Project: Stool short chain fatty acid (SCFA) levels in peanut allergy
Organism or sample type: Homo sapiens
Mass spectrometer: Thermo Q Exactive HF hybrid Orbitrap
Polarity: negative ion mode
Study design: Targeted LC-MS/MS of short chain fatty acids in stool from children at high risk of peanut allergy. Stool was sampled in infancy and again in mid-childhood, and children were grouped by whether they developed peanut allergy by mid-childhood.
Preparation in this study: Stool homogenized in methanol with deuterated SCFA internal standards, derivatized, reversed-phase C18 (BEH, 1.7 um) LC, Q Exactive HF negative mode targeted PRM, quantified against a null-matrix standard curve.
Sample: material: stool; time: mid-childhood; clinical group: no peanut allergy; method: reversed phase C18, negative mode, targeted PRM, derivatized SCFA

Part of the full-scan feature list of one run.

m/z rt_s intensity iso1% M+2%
293.885 501 1.1e4 - -
256.073 501 7.5e3 - -
445.201 501 3.9e3 - -
257.065 501 3.8e3 - -
241.882 502 1.4e4 - -
188.887 502 5.1e3 - -
499.099 502 5.1e3 - -
343.894 502 4.3e3 - -
296.982 502 4.0e3 - -
283.947 502 5.7e3 - -
316.906 502 4.8e3 - -
411.146 502 4.4e3 - -
248.919 503 1.1e4 - -
314.851 503 4.5e3 - -
318.110 503 4.2e3 - -
210.916 503 4.1e3 - -
357.138 503 1.9e4 - -
227.092 503 1.2e4 - -
187.888 503 5.1e3 - -
339.909 503 8.3e3 - -
300.099 504 9.7e3 - -
322.893 504 4.3e3 - -
267.887 504 4.2e3 - -
393.850 504 4.2e3 - -
222.983 504 4.1e3 - -
295.882 504 4.9e3 - -
458.144 504 4.7e3 - -
385.976 504 9.3e3 - -
384.185 504 6.6e3 - -
257.140 504 6.6e3 - -
379.193 505 1.0e4 - -
352.175 505 9.6e3 - -
429.184 505 5.9e3 - -
172.982 505 4.4e3 - -
315.192 505 1.3e4 - -
324.943 505 4.5e3 - -
185.081 505 6.5e3 - -
301.918 506 1.3e4 - -
411.855 506 5.2e3 - -
207.066 506 4.5e3 - -
368.166 506 4.4e3 - -
157.872 506 7.9e3 - -
340.079 506 7.7e3 - -
294.073 506 6.9e3 - -
259.155 506 5.7e3 - -
338.100 506 2.1e4 - -
257.909 506 9.2e3 - -
235.861 506 9.2e3 - -
408.066 506 8.3e3 - -
174.914 506 7.0e3 - -
234.158 506 5.2e3 - -
171.831 506 4.2e3 - -
322.160 506 1.5e4 - -
235.992 507 7.1e3 - -
184.895 507 4.1e3 - -
219.923 507 1.0e4 - -
453.093 507 2.3e4 20 33
480.112 507 1.3e4 - -
418.114 507 5.9e3 - -
221.921 507 4.2e3 - -
166.926 508 5.3e3 - -
213.918 508 4.5e3 - -
353.143 508 4.0e3 - -
174.996 508 5.7e3 - -
188.907 508 5.5e3 - -
411.146 508 4.8e3 - -
181.016 508 4.3e3 - -
227.129 508 3.9e3 - -
388.171 509 1.1e4 - -
235.989 509 8.1e3 - -
307.077 509 6.3e3 - -
329.143 509 5.5e3 - -
173.118 509 3.9e3 - -
450.167 509 1.2e4 - -
352.079 509 5.6e3 - -
174.001 509 4.7e3 - -
280.094 509 4.2e3 - -
354.896 509 3.8e3 - -
232.915 509 2.6e4 - -
226.900 509 4.5e3 - -
208.961 509 3.8e3 - -
363.095 510 1.4e4 - -
224.999 510 1.2e4 - -
336.076 510 1.1e4 - -
368.087 510 6.7e3 - -
171.831 510 4.7e3 - -
327.127 510 4.3e3 - -
234.052 510 3.9e3 - -
207.878 510 4.1e3 - -
433.837 510 5.1e3 - -
262.851 510 3.9e3 - -
248.891 510 3.9e3 - -
180.929 511 5.4e3 - -
229.050 511 5.3e3 - -
255.822 511 4.4e3 - -
310.160 511 8.0e3 - -
424.153 511 4.6e3 - -
358.141 511 4.0e3 - -
307.141 512 1.4e4 - -
188.907 512 4.1e3 - -
421.134 512 7.4e3 - -
219.950 512 4.5e3 - -
310.862 512 4.2e3 - -
154.898 512 4.2e3 - -
181.937 512 4.2e3 - -
294.110 513 7.2e3 - -
157.871 513 6.4e3 - -
181.016 513 5.6e3 - -
234.934 513 4.8e3 - -
207.984 513 4.6e3 - -
249.030 513 4.4e3 - -
209.833 513 3.9e3 - -
277.877 513 9.4e3 - -
252.115 513 1.1e4 - -
331.155 513 4.0e3 - -
298.121 513 8.7e3 - -
235.860 513 6.1e3 - -
417.925 513 4.6e3 - -
154.973 514 1.3e4 - -
201.906 514 1.1e4 - -
366.108 514 9.1e3 - -
244.948 514 4.9e3 - -
184.895 514 4.4e3 - -
255.124 514 4.3e3 - -
257.140 514 4.1e3 - -
180.041 514 3.9e3 - -
235.990 514 9.7e3 - -
174.997 514 7.5e3 - -
183.913 514 5.0e3 - -
213.113 515 6.0e3 - -
297.117 515 4.2e3 - -
229.108 515 4.1e3 - -
190.947 515 5.0e3 - -
191.107 515 4.1e3 - -
196.946 516 1.1e4 - -
363.870 516 6.5e3 - -
207.976 516 3.9e3 - -
180.930 516 4.9e3 - -
199.921 517 1.3e4 - -
447.222 517 5.5e3 - -
213.918 517 4.7e3 - -
307.875 517 4.1e3 - -
343.213 517 8.6e3 - -
390.875 517 4.6e3 - -
265.890 518 1.2e4 - -
294.986 518 4.5e3 - -
196.946 519 1.2e4 - -
343.867 519 1.1e4 - -
246.936 519 6.2e3 - -
222.052 519 1.1e4 - -
157.872 519 8.4e3 - -
445.112 519 6.9e3 - -
223.201 519 5.4e3 - -
377.844 519 5.5e3 - -
375.844 519 3.9e3 - -
456.128 520 2.7e4 24 -
223.918 520 5.7e3 - -
488.006 520 5.1e3 - -
230.766 520 8.9e3 - -
162.019 520 6.1e3 - -
365.889 520 5.4e3 - -
462.880 520 3.9e3 - -
219.931 520 3.9e3 - -
485.995 520 2.6e4 - -
232.764 520 1.2e4 - -
485.074 520 6.1e3 - -
373.156 520 5.2e3 - -
373.090 520 4.2e3 - -
445.065 520 1.1e4 - -
472.084 520 4.8e3 - -
378.148 521 8.2e3 - -
346.137 521 7.3e3 - -
489.000 521 5.6e3 - -
487.992 521 4.6e3 - -
228.960 521 4.4e3 - -
184.889 521 3.9e3 - -
221.921 521 9.6e3 - -
499.084 521 7.3e3 - -
491.070 521 6.1e3 - -
257.103 521 1.1e4 - -
290.899 521 4.4e3 - -
219.923 522 2.1e4 - -
329.143 522 6.9e3 - -
297.939 522 4.2e3 - -
453.927 522 4.1e3 - -
341.143 522 1.2e4 - -
275.906 522 6.4e3 - -
157.872 522 6.2e3 - -
185.006 522 4.4e3 - -
380.237 522 7.0e3 - -
166.926 522 4.9e3 - -
230.909 522 4.1e3 - -
375.878 522 1.4e4 - -
241.132 522 6.2e3 - -
254.906 523 4.8e3 - -
235.862 523 8.6e3 - -
174.914 523 6.6e3 - -
341.906 523 4.2e3 - -
254.892 523 3.9e3 - -
180.929 524 5.3e3 - -
